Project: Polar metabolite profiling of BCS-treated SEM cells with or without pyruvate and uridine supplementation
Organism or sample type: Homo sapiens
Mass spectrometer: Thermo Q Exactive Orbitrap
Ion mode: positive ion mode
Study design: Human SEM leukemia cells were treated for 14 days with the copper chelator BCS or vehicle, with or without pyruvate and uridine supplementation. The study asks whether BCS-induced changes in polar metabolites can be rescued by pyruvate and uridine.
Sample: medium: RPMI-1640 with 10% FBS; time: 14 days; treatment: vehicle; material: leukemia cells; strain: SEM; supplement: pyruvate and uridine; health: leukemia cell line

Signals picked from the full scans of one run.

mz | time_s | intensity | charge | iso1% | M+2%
259.128 | 210 | 5.5e4 | - | - | -
473.046 | 210 | 5.4e4 | - | - | -
115.075 | 210 | 5.3e4 | - | - | -
902.849 | 210 | 5.3e4 | - | - | -
258.169 | 210 | 5.1e4 | - | - | -
461.205 | 210 | 5.0e4 | - | - | -
84.044 | 210 | 4.3e4 | - | - | -
270.315 | 212 | 4.2e5 | 1 | 19 | -
532.014 | 212 | 2.5e5 | 1 | 29 | -
214.090 | 212 | 2.0e5 | - | - | -
306.080 | 212 | 1.8e5 | - | - | -
157.071 | 212 | 1.2e5 | - | - | -
73.064 | 212 | 5.8e4 | - | - | -
183.076 | 212 | 5.1e4 | - | - | -
279.058 | 212 | 5.0e4 | - | - | -
267.195 | 212 | 4.8e4 | - | - | -
506.254 | 212 | 4.6e4 | - | - | -
477.912 | 212 | 4.1e4 | - | - | -
167.081 | 213 | 4.6e5 | 1 | 9 | -
523.954 | 213 | 3.0e5 | - | - | -
121.039 | 213 | 8.4e4 | - | - | -
288.070 | 213 | 8.3e4 | - | - | -
294.115 | 213 | 7.0e4 | - | - | -
470.898 | 213 | 5.9e4 | - | - | -
124.039 | 213 | 4.9e4 | - | - | -
611.179 | 213 | 4.8e4 | - | - | -
838.620 | 213 | 4.0e4 | - | - | -
152.070 | 215 | 4.1e5 | - | - | -
877.909 | 215 | 9.4e4 | - | - | -
315.087 | 215 | 9.0e4 | - | - | -
548.009 | 215 | 9.0e4 | - | - | -
97.101 | 215 | 7.3e4 | - | - | -
123.091 | 215 | 5.7e4 | - | - | -
303.053 | 215 | 5.5e4 | - | - | -
749.614 | 215 | 5.1e4 | - | - | -
230.247 | 215 | 5.0e4 | - | - | -
71.085 | 215 | 4.5e4 | - | - | -
787.659 | 215 | 4.3e4 | - | - | -
104.070 | 216 | 3.2e5 | - | - | -
139.050 | 216 | 1.2e5 | - | - | -
141.066 | 216 | 1.0e5 | - | - | -
454.924 | 216 | 9.5e4 | - | - | -
450.906 | 216 | 7.7e4 | - | - | -
284.039 | 216 | 7.2e4 | - | - | -
400.253 | 216 | 5.5e4 | - | - | -
230.174 | 216 | 5.4e4 | - | - | -
136.075 | 216 | 4.9e4 | - | - | -
345.061 | 216 | 4.5e4 | - | - | -
131.034 | 218 | 1.6e5 | - | - | -
385.047 | 218 | 1.3e5 | - | - | -
269.046 | 218 | 1.2e5 | - | - | -
235.007 | 218 | 9.7e4 | - | - | -
123.099 | 218 | 7.4e4 | - | - | -
128.107 | 218 | 6.1e4 | - | - | -
193.002 | 218 | 5.7e4 | - | - | -
525.952 | 218 | 5.0e4 | - | - | -
251.200 | 218 | 4.4e4 | - | - | -
846.896 | 219 | 5.3e5 | 1 | 38 | 25
302.050 | 219 | 4.6e5 | - | - | -
381.019 | 219 | 2.5e5 | - | - | -
150.055 | 219 | 1.1e5 | - | - | -
377.164 | 219 | 9.7e4 | - | - | -
182.066 | 219 | 9.2e4 | - | - | -
95.060 | 219 | 8.4e4 | - | - | -
272.112 | 219 | 8.3e4 | - | - | -
134.060 | 219 | 8.2e4 | - | - | -
450.966 | 219 | 6.8e4 | - | - | -
445.735 | 219 | 5.8e4 | - | - | -
145.072 | 219 | 5.2e4 | - | - | -
174.112 | 219 | 5.0e4 | - | - | -
283.078 | 219 | 4.8e4 | - | - | -
253.179 | 219 | 4.5e4 | - | - | -
207.017 | 219 | 4.1e4 | - | - | -
111.055 | 221 | 2.1e5 | - | - | -
168.065 | 221 | 2.0e5 | - | - | -
359.107 | 221 | 1.2e5 | - | - | -
209.101 | 221 | 1.0e5 | - | - | -
164.055 | 221 | 9.4e4 | - | - | -
242.284 | 221 | 8.6e4 | - | - | -
194.084 | 221 | 8.1e4 | - | - | -
446.228 | 221 | 7.0e4 | - | - | -
533.995 | 221 | 6.7e4 | - | - | -
109.076 | 221 | 6.2e4 | - | - | -
172.169 | 221 | 5.2e4 | - | - | -
213.148 | 221 | 4.7e4 | - | - | -
253.154 | 221 | 4.4e4 | - | - | -
159.157 | 221 | 4.1e4 | - | - | -
195.076 | 222 | 1.3e5 | - | - | -
157.061 | 222 | 7.1e4 | - | - | -
270.060 | 223 | 2.5e5 | - | - | -
428.949 | 223 | 1.9e5 | 1 | 24 | -
146.117 | 223 | 1.4e5 | - | - | -
721.500 | 223 | 1.2e5 | 1 | 48 | -
445.925 | 223 | 1.2e5 | - | - | -
290.268 | 223 | 8.1e4 | - | - | -
377.143 | 223 | 8.0e4 | - | - | -
91.054 | 223 | 4.0e4 | - | - | -
487.003 | 225 | 3.3e5 | 1 | 24 | -
213.086 | 225 | 2.1e5 | - | - | -
444.378 | 225 | 1.5e5 | - | - | -
481.940 | 225 | 7.5e4 | - | - | -
334.075 | 225 | 6.9e4 | - | - | -
116.070 | 225 | 6.8e4 | - | - | -
212.954 | 225 | 5.6e4 | - | - | -
175.144 | 225 | 5.4e4 | - | - | -
297.241 | 225 | 5.3e4 | - | - | -
227.102 | 225 | 4.5e4 | - | - | -
177.054 | 225 | 4.2e4 | - | - | -
450.971 | 226 | 8.6e4 | - | - | -
328.108 | 226 | 5.0e4 | - | - | -
230.174 | 226 | 4.7e4 | - | - | -
283.189 | 226 | 4.4e4 | - | - | -
226.074 | 228 | 1.4e5 | - | - | -
143.081 | 228 | 9.7e4 | - | - | -
181.122 | 228 | 6.0e4 | - | - | -
121.086 | 228 | 5.5e4 | - | - | -
475.011 | 228 | 4.7e4 | - | - | -
304.247 | 228 | 4.4e4 | - | - | -
171.076 | 229 | 8.2e4 | - | - | -
207.158 | 231 | 4.9e4 | - | - | -
382.980 | 231 | 4.8e4 | - | - | -
174.112 | 231 | 4.5e4 | - | - | -
218.110 | 232 | 5.3e4 | - | - | -
327.076 | 232 | 5.1e4 | - | - | -
445.729 | 234 | 9.9e4 | - | - | -
157.071 | 234 | 7.1e4 | - | - | -
517.978 | 234 | 4.3e4 | - | - | -
181.016 | 235 | 2.3e5 | - | - | -
331.145 | 235 | 1.1e5 | - | - | -
276.070 | 235 | 9.9e4 | - | - | -
231.097 | 235 | 7.3e4 | - | - | -
115.050 | 235 | 7.2e4 | - | - | -
183.013 | 235 | 7.1e4 | - | - | -
172.096 | 235 | 5.2e4 | - | - | -
98.984 | 235 | 4.5e4 | - | - | -
185.164 | 235 | 4.2e4 | - | - | -
474.007 | 237 | 2.1e5 | - | - | -
230.065 | 237 | 1.7e5 | - | - | -
111.493 | 237 | 1.4e5 | - | - | -
103.050 | 237 | 8.7e4 | - | - | -
368.423 | 237 | 6.4e4 | - | - | -
139.111 | 237 | 4.1e4 | - | - | -
449.966 | 238 | 4.8e5 | - | - | -
175.082 | 238 | 3.1e5 | - | - | -
191.067 | 238 | 9.4e4 | - | - | -
259.080 | 238 | 8.0e4 | - | - | -
90.547 | 238 | 5.4e4 | - | - | -
311.184 | 238 | 5.0e4 | - | - | -
473.046 | 238 | 4.6e4 | - | - | -
227.211 | 238 | 4.4e4 | - | - | -
526.431 | 238 | 4.3e4 | - | - | -
150.112 | 240 | 1.4e5 | - | - | -
648.457 | 240 | 7.6e4 | - | - | -
139.075 | 240 | 6.5e4 | - | - | -
403.303 | 240 | 6.3e4 | - | - | -
272.185 | 240 | 5.0e4 | - | - | -
137.096 | 240 | 4.7e4 | - | - | -
538.162 | 240 | 4.6e4 | - | - | -
287.221 | 240 | 4.6e4 | - | - | -
144.174 | 240 | 4.5e4 | - | - | -
459.991 | 241 | 5.3e4 | - | - | -
268.103 | 242 | 6.2e4 | - | - | -
326.252 | 242 | 4.9e4 | - | - | -
388.251 | 242 | 4.2e4 | - | - | -
185.117 | 242 | 4.1e4 | - | - | -
412.934 | 244 | 1.9e5 | - | - | -
289.054 | 244 | 1.1e5 | - | - | -
154.049 | 244 | 9.5e4 | - | - | -
684.194 | 244 | 6.2e4 | - | - | -
142.122 | 244 | 5.3e4 | - | - | -
280.161 | 244 | 4.9e4 | - | - | -
569.170 | 245 | 8.7e4 | - | - | -
290.961 | 245 | 7.4e4 | - | - | -
137.045 | 245 | 5.5e4 | - | - | -
215.102 | 245 | 5.0e4 | - | - | -
162.076 | 245 | 4.5e4 | - | - | -
155.045 | 247 | 8.6e4 | - | - | -
161.066 | 247 | 5.9e4 | - | - | -
159.112 | 247 | 4.8e4 | - | - | -
119.085 | 247 | 4.0e4 | - | - | -
446.017 | 248 | 2.1e5 | - | - | -
446.226 | 248 | 9.4e4 | - | - | -
394.350 | 248 | 5.0e4 | - | - | -
115.075 | 248 | 4.9e4 | - | - | -
257.112 | 248 | 4.7e4 | - | - | -
277.199 | 248 | 4.3e4 | - | - | -
137.070 | 248 | 4.1e4 | - | - | -
168.065 | 248 | 4.1e4 | - | - | -
343.111 | 250 | 4.0e5 | - | - | -
502.002 | 250 | 6.3e4 | - | - | -
506.253 | 250 | 5.8e4 | - | - | -
141.091 | 250 | 4.5e4 | - | - | -
74.060 | 251 | 2.7e5 | - | - | -
112.039 | 251 | 6.9e4 | - | - | -
758.210 | 251 | 4.8e4 | - | - | -
363.169 | 251 | 4.6e4 | - | - | -
172.205 | 251 | 4.5e4 | - | - | -
267.194 | 251 | 4.5e4 | - | - | -
175.147 | 251 | 4.2e4 | - | - | -
186.076 | 253 | 5.5e4 | - | - | -
332.148 | 253 | 5.4e4 | - | - | -
195.137 | 253 | 4.2e4 | - | - | -
133.085 | 253 | 4.1e4 | - | - | -
124.087 | 254 | 1.8e5 | - | - | -
344.115 | 254 | 9.1e4 | - | - | -
113.071 | 254 | 6.7e4 | - | - | -
196.125 | 254 | 5.8e4 | - | - | -
430.946 | 254 | 5.5e4 | - | - | -
429.950 | 254 | 4.4e4 | - | - | -
335.104 | 256 | 1.5e5 | - | - | -
174.075 | 256 | 1.1e5 | - | - | -
91.054 | 256 | 5.0e4 | - | - | -
140.056 | 256 | 4.4e4 | - | - | -
602.017 | 256 | 4.2e4 | - | - | -
130.049 | 257 | 3.4e5 | - | - | -
158.190 | 257 | 2.5e5 | - | - | -
127.039 | 257 | 1.7e5 | - | - | -
449.979 | 257 | 1.6e5 | - | - | -
114.055 | 257 | 4.2e4 | - | - | -
151.086 | 259 | 5.1e4 | - | - | -
164.055 | 259 | 5.0e4 | - | - | -
356.278 | 259 | 4.4e4 | - | - | -
355.003 | 260 | 2.6e5 | - | - | -
335.004 | 260 | 1.5e5 | - | - | -
446.218 | 260 | 7.2e4 | - | - | -
435.068 | 260 | 5.4e4 | - | - | -
459.973 | 260 | 4.8e4 | - | - | -
156.011 | 260 | 4.1e4 | - | - | -
157.049 | 260 | 4.1e4 | - | - | -
136.055 | 262 | 2.0e5 | - | - | -
143.081 | 263 | 3.7e5 | - | - | -
869.935 | 263 | 1.4e5 | - | - | -
352.988 | 263 | 1.4e5 | - | - | -
290.122 | 263 | 1.2e5 | - | - | -
450.971 | 263 | 8.7e4 | - | - | -
151.111 | 263 | 5.0e4 | - | - | -
71.085 | 263 | 4.2e4 | - | - | -
446.008 | 264 | 4.6e5 | - | - | -
338.340 | 264 | 3.6e5 | - | - | -
119.035 | 264 | 1.6e5 | - | - | -
396.958 | 264 | 1.1e5 | - | - | -
157.097 | 264 | 1.0e5 | - | - | -
445.721 | 264 | 9.0e4 | - | - | -
564.002 | 264 | 7.7e4 | - | - | -
414.221 | 264 | 6.3e4 | - | - | -
228.122 | 264 | 6.2e4 | - | - | -
90.055 | 264 | 5.8e4 | - | - | -
382.980 | 264 | 4.5e4 | - | - | -
213.148 | 264 | 4.3e4 | - | - | -
311.184 | 264 | 4.2e4 | - | - | -
114.066 | 266 | 4.3e5 | - | - | -
841.939 | 266 | 3.6e5 | 1 | 48 | 36
122.096 | 266 | 3.0e5 | - | - | -
294.115 | 266 | 5.1e4 | - | - | -
240.151 | 266 | 4.6e4 | - | - | -
144.101 | 266 | 4.2e4 | - | - | -
107.385 | 266 | 4.2e4 | - | - | -
491.981 | 267 | 3.0e5 | 1 | 27 | -
138.091 | 267 | 6.2e4 | - | - | -
222.122 | 267 | 5.9e4 | - | - | -
193.133 | 267 | 5.5e4 | - | - | -
96.044 | 267 | 4.8e4 | - | - | -
283.174 | 267 | 4.6e4 | - | - | -
216.122 | 267 | 4.5e4 | - | - | -
703.567 | 269 | 4.6e4 | - | - | -
198.112 | 269 | 4.4e4 | - | - | -
98.984 | 269 | 4.0e4 | - | - | -
186.148 | 269 | 3.9e4 | - | - | -
202.107 | 270 | 1.3e5 | - | - | -
140.107 | 270 | 9.3e4 | - | - | -
90.547 | 270 | 5.9e4 | - | - | -
611.178 | 270 | 5.3e4 | - | - | -
249.184 | 270 | 5.3e4 | - | - | -
211.096 | 270 | 5.0e4 | - | - | -
137.096 | 270 | 4.9e4 | - | - | -
185.164 | 270 | 4.7e4 | - | - | -
235.168 | 270 | 4.4e4 | - | - | -
363.169 | 270 | 4.0e4 | - | - | -
148.060 | 272 | 5.2e5 | - | - | -
136.056 | 272 | 1.9e5 | - | - | -
449.980 | 272 | 1.1e5 | - | - | -
250.999 | 272 | 5.9e4 | - | - | -
258.073 | 272 | 5.0e4 | - | - | -
338.017 | 272 | 3.9e4 | - | - | -
210.133 | 273 | 1.8e5 | - | - | -
199.983 | 273 | 1.6e5 | - | - | -
247.114 | 273 | 1.2e5 | - | - | -
447.011 | 273 | 5.4e4 | - | - | -
380.982 | 273 | 5.3e4 | - | - | -
130.122 | 273 | 5.3e4 | - | - | -
267.195 | 273 | 4.0e4 | - | - | -
813.675 | 273 | 4.0e4 | - | - | -
207.159 | 273 | 3.9e4 | - | - | -
155.081 | 275 | 1.4e5 | - | - | -
339.342 | 275 | 9.8e4 | - | - | -
141.113 | 275 | 9.5e4 | - | - | -
870.937 | 275 | 7.5e4 | - | - | -
178.072 | 275 | 7.3e4 | - | - | -
414.081 | 275 | 5.2e4 | - | - | -
175.082 | 275 | 5.2e4 | - | - | -
388.251 | 276 | 4.4e4 | - | - | -
287.221 | 276 | 4.1e4 | - | - | -
215.102 | 278 | 4.9e4 | - | - | -
90.108 | 279 | 9.4e4 | - | - | -
304.247 | 279 | 5.3e4 | - | - | -
87.104 | 279 | 5.0e4 | - | - | -
218.138 | 281 | 2.1e5 | - | - | -
184.096 | 281 | 7.2e4 | - | - | -
90.546 | 281 | 6.6e4 | - | - | -
332.998 | 281 | 5.8e4 | - | - | -
90.217 | 281 | 4.9e4 | - | - | -
144.065 | 281 | 4.7e4 | - | - | -
123.099 | 281 | 4.5e4 | - | - | -
685.196 | 281 | 4.2e4 | - | - | -
71.085 | 281 | 4.1e4 | - | - | -
120.065 | 282 | 2.3e5 | - | - | -
290.058 | 282 | 1.8e5 | - | - | -
414.057 | 282 | 8.2e4 | - | - | -
576.001 | 282 | 6.9e4 | - | - | -
362.971 | 282 | 5.8e4 | - | - | -
830.897 | 282 | 5.3e4 | - | - | -
151.111 | 282 | 4.1e4 | - | - | -
392.982 | 282 | 3.9e4 | - | - | -
187.180 | 283 | 6.0e5 | 1 | 12 | -
414.027 | 283 | 2.6e5 | - | - | -
218.110 | 285 | 6.0e4 | - | - | -
192.086 | 285 | 5.1e4 | - | - | -
113.034 | 286 | 3.3e5 | - | - | -
89.996 | 286 | 3.1e5 | - | - | -
245.076 | 286 | 1.4e5 | - | - | -
201.086 | 286 | 1.2e5 | - | - | -
150.000 | 286 | 7.7e4 | - | - | -
332.147 | 286 | 5.0e4 | - | - | -
810.002 | 288 | 7.0e4 | - | - | -
270.102 | 288 | 5.5e4 | - | - | -
233.174 | 288 | 4.2e4 | - | - | -
344.205 | 288 | 4.2e4 | - | - | -
139.111 | 288 | 4.0e4 | - | - | -
120.080 | 289 | 5.8e5 | - | - | -
181.122 | 289 | 3.9e4 | - | - | -
193.083 | 291 | 1.6e5 | - | - | -
493.979 | 291 | 5.0e4 | - | - | -
327.076 | 291 | 4.9e4 | - | - | -
459.973 | 291 | 4.6e4 | - | - | -
157.060 | 291 | 4.5e4 | - | - | -
235.153 | 291 | 4.1e4 | - | - | -
125.071 | 292 | 2.8e5 | - | - | -
245.094 | 292 | 9.2e4 | - | - | -
397.979 | 292 | 7.7e4 | - | - | -
214.070 | 292 | 4.9e4 | - | - | -
136.075 | 292 | 4.1e4 | - | - | -
195.137 | 292 | 3.9e4 | - | - | -
180.065 | 294 | 6.0e4 | - | - | -
241.154 | 295 | 1.5e5 | - | - | -
159.076 | 295 | 9.8e4 | - | - | -
144.065 | 295 | 3.9e4 | - | - | -
111.081 | 298 | 2.2e5 | - | - | -
381.990 | 298 | 8.9e4 | - | - | -
353.021 | 298 | 6.4e4 | - | - | -
406.013 | 298 | 4.1e4 | - | - | -
414.072 | 300 | 6.3e4 | - | - | -
193.133 | 300 | 6.0e4 | - | - | -
403.002 | 301 | 6.0e4 | - | - | -
544.032 | 302 | 1.7e5 | - | - | -
184.006 | 302 | 1.7e5 | - | - | -
414.231 | 302 | 1.5e5 | - | - | -
413.950 | 302 | 1.3e5 | - | - | -
581.006 | 302 | 8.4e4 | - | - | -
129.109 | 302 | 7.5e4 | - | - | -
186.075 | 302 | 7.3e4 | - | - | -
91.054 | 302 | 6.6e4 | - | - | -
778.962 | 302 | 5.5e4 | - | - | -
167.033 | 302 | 5.1e4 | - | - | -
167.093 | 302 | 4.9e4 | - | - | -
208.169 | 302 | 4.7e4 | - | - | -
77.038 | 302 | 4.1e4 | - | - | -
83.060 | 304 | 2.3e5 | - | - | -
118.065 | 304 | 1.4e5 | - | - | -
231.097 | 304 | 1.3e5 | - | - | -
114.072 | 304 | 8.2e4 | - | - | -
128.107 | 304 | 7.7e4 | - | - | -
418.998 | 304 | 5.3e4 | - | - | -
611.178 | 304 | 5.1e4 | - | - | -
684.194 | 304 | 4.7e4 | - | - | -
229.154 | 304 | 4.4e4 | - | - | -
127.098 | 304 | 4.2e4 | - | - | -
816.924 | 305 | 5.2e5 | - | - | -
477.948 | 305 | 3.9e5 | - | - | -
398.974 | 305 | 2.1e5 | - | - | -
158.089 | 305 | 1.8e5 | - | - | -
131.049 | 305 | 1.6e5 | - | - | -
442.035 | 305 | 1.5e5 | - | - | -
157.169 | 305 | 1.5e5 | - | - | -
178.117 | 305 | 1.1e5 | - | - | -
604.055 | 305 | 8.2e4 | - | - | -
252.086 | 305 | 5.8e4 | - | - | -
215.138 | 305 | 5.4e4 | - | - | -
703.567 | 305 | 4.9e4 | - | - | -
144.174 | 305 | 4.9e4 | - | - | -
413.966 | 307 | 3.7e5 | - | - | -
